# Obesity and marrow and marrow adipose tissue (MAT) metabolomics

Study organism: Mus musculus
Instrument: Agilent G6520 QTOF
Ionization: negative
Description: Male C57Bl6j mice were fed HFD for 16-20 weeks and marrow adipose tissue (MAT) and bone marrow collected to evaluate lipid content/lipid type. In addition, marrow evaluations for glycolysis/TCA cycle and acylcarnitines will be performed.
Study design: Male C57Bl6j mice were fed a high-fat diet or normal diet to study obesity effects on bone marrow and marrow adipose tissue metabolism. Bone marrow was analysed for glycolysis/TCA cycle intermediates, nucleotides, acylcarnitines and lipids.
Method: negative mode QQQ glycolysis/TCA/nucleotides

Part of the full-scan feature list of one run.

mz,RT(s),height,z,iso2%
639.327,1127,7.9e2,-,-
212.933,1128,1.5e3,-,-
450.315,1128,1.1e3,-,-
544.298,1128,1.1e3,-,-
338.902,1128,8.7e2,-,-
388.977,1128,8.2e2,-,-
514.299,1129,1.1e3,-,-
335.802,1129,8.4e2,-,-
196.903,1129,7.7e2,-,-
681.361,1129,7.6e2,-,-
541.287,1129,7.5e2,-,-
253.017,1130,1.2e3,-,-
390.129,1130,1.0e3,-,-
348.887,1130,9.8e2,-,-
672.341,1130,8.3e2,-,-
174.060,1130,8.2e2,-,-
155.867,1130,7.5e2,-,-
729.364,1131,9.7e2,-,-
591.324,1131,8.1e2,-,-
290.911,1132,1.7e3,-,-
445.251,1132,1.6e3,-,-
500.273,1132,9.5e2,-,-
333.806,1132,7.6e2,-,-
699.359,1133,1.2e3,1,-
332.920,1133,1.2e3,-,-
194.991,1133,9.5e2,-,-
372.141,1133,9.0e2,-,-
638.345,1133,7.9e2,-,-
605.349,1134,1.1e3,-,-
388.972,1134,8.2e2,-,-
500.262,1135,9.5e2,-,-
209.066,1135,8.8e2,-,-
259.922,1136,1.3e3,-,-
253.013,1136,1.2e3,-,-
375.186,1136,9.5e2,-,-
195.034,1136,9.1e2,-,-
135.896,1136,8.2e2,-,-
389.123,1137,1.4e3,-,-
248.045,1137,1.0e3,-,-
431.186,1137,9.9e2,-,-
421.220,1137,8.8e2,-,-
476.317,1137,8.8e2,-,-
665.342,1138,8.3e2,-,-
664.348,1139,8.6e2,-,-
196.998,1139,7.7e2,-,-
474.264,1140,1.3e3,-,-
681.355,1140,8.6e2,-,-
619.343,1140,8.1e2,-,-
491.273,1141,1.7e3,-,-
617.351,1141,1.1e3,-,-
558.322,1141,8.2e2,-,-
272.888,1141,8.0e2,-,-
313.912,1142,1.2e3,-,-
276.935,1142,1.2e3,-,-
332.143,1142,9.5e2,-,-
432.269,1142,9.0e2,-,-
591.331,1142,8.0e2,-,-
506.300,1143,1.2e3,-,-
415.183,1143,9.0e2,-,-
591.319,1143,7.7e2,-,-
309.104,1144,1.2e3,-,-
346.097,1144,1.2e3,-,-
545.296,1144,1.0e3,-,-
235.924,1144,8.9e2,-,-
637.346,1145,1.5e3,-,-
330.087,1145,8.1e2,-,-
259.924,1146,1.7e3,-,-
636.365,1146,1.0e3,-,-
419.221,1147,1.6e3,-,-
304.066,1147,1.3e3,-,-
697.354,1148,1.4e3,-,-
420.228,1148,1.1e3,-,-
331.923,1148,9.6e2,-,-
417.186,1148,9.1e2,-,-
294.893,1149,1.2e3,-,-
177.042,1149,1.2e3,-,-
390.133,1149,1.2e3,-,-
156.945,1149,1.1e3,-,-
543.291,1149,1.1e3,-,-
544.302,1149,9.8e2,-,-
581.350,1149,9.0e2,-,-
547.311,1149,8.3e2,-,-
332.138,1149,8.2e2,-,-
333.122,1149,8.2e2,-,-
212.933,1150,1.5e3,-,-
514.299,1150,1.3e3,-,-
544.308,1150,1.1e3,-,-
367.070,1150,8.6e2,-,-
214.917,1150,7.9e2,-,-
403.193,1151,8.1e2,-,-
567.265,1151,7.8e2,-,-
334.139,1151,7.6e2,-,-
360.150,1152,1.0e3,-,-
377.093,1152,8.1e2,-,-
516.289,1153,1.5e3,-,-
423.279,1153,7.6e2,-,-
445.243,1154,1.5e3,-,-
388.981,1154,8.7e2,-,-
364.242,1154,8.6e2,-,-
591.325,1154,7.6e2,-,-
380.979,1154,7.5e2,-,-
471.262,1155,1.6e3,-,-
289.099,1155,1.2e3,-,-
518.289,1155,1.0e3,-,-
288.071,1155,9.8e2,-,-
431.191,1155,9.4e2,-,-
477.267,1156,1.5e3,1,-
372.140,1156,1.1e3,-,-
338.975,1156,1.1e3,-,-
674.356,1156,8.4e2,-,-
253.014,1157,1.2e3,-,-
460.237,1158,1.4e3,-,-
367.073,1158,8.2e2,-,-
445.247,1159,1.4e3,-,-
317.099,1159,1.3e3,-,-
519.284,1159,1.1e3,-,-
256.240,1159,1.1e3,-,-
476.336,1159,1.1e3,-,-
156.947,1159,1.0e3,-,-
729.362,1159,9.5e2,1,-
209.067,1159,9.3e2,-,-
360.143,1159,9.1e2,-,-
372.137,1159,8.9e2,-,-
474.257,1160,1.7e3,-,-
605.347,1160,1.2e3,1,-
458.229,1160,1.1e3,-,-
293.894,1161,1.1e3,-,-
558.316,1161,7.7e2,-,-
447.271,1162,1.6e3,-,-
326.026,1162,1.5e3,-,-
233.063,1162,1.3e3,-,-
727.366,1162,1.2e3,-,-
528.295,1162,1.1e3,-,-
272.890,1162,8.9e2,-,-
753.384,1162,8.1e2,-,-
195.035,1162,8.0e2,-,-
415.185,1162,8.0e2,-,-
329.935,1163,7.9e2,-,-
328.962,1163,7.9e2,-,-
506.301,1164,1.2e3,-,-
665.335,1164,1.1e3,-,-
367.890,1164,9.1e2,-,-
329.099,1165,1.3e3,-,-
291.100,1165,8.5e2,-,-
477.272,1166,1.5e3,-,-
431.190,1166,1.1e3,-,-
672.341,1166,8.4e2,-,-
679.384,1166,7.6e2,-,-
221.843,1167,1.2e3,-,-
419.273,1167,9.9e2,-,-
607.353,1167,8.2e2,-,-
288.070,1168,1.1e3,-,-
421.226,1168,8.5e2,-,-
514.295,1169,1.5e3,-,-
261.061,1169,1.3e3,-,-
401.203,1169,1.2e3,-,-
548.240,1169,7.7e2,-,-
119.017,1170,1.5e3,-,-
416.272,1170,1.4e3,-,-
332.139,1170,1.1e3,-,-
403.189,1170,8.5e2,-,-
270.939,1171,8.8e2,-,-
174.061,1171,8.5e2,-,-
360.148,1171,8.5e2,-,-
511.292,1171,8.3e2,-,-
189.042,1172,1.2e3,-,-
348.883,1172,1.2e3,-,-
442.872,1172,1.2e3,-,-
209.066,1172,1.0e3,-,-
288.074,1173,1.3e3,-,-
476.322,1173,1.0e3,-,-
338.973,1173,9.8e2,-,-
431.183,1173,9.4e2,-,-
333.803,1173,8.1e2,3,-
545.298,1174,1.2e3,-,-
543.297,1174,1.1e3,-,-
316.071,1175,1.4e3,-,-
313.912,1175,1.4e3,-,-
475.278,1175,1.3e3,-,-
465.263,1175,8.3e2,-,-
581.356,1176,1.0e3,-,-
440.877,1176,1.0e3,-,-
665.341,1176,8.2e2,-,-
194.988,1177,9.2e2,-,-
417.188,1177,8.2e2,-,-
447.273,1178,1.6e3,-,-
276.934,1178,1.3e3,-,-
275.223,1178,1.2e3,-,-
565.278,1178,1.0e3,-,-
388.976,1178,8.2e2,-,-
352.862,1179,1.1e3,-,-
664.341,1179,9.9e2,-,-
681.355,1179,9.5e2,-,-
375.183,1179,8.8e2,-,-
272.888,1179,8.7e2,-,-
280.988,1179,7.6e2,-,-
477.271,1180,1.5e3,-,-
527.282,1180,1.2e3,-,-
518.291,1180,8.7e2,-,-
211.934,1181,1.6e3,-,-
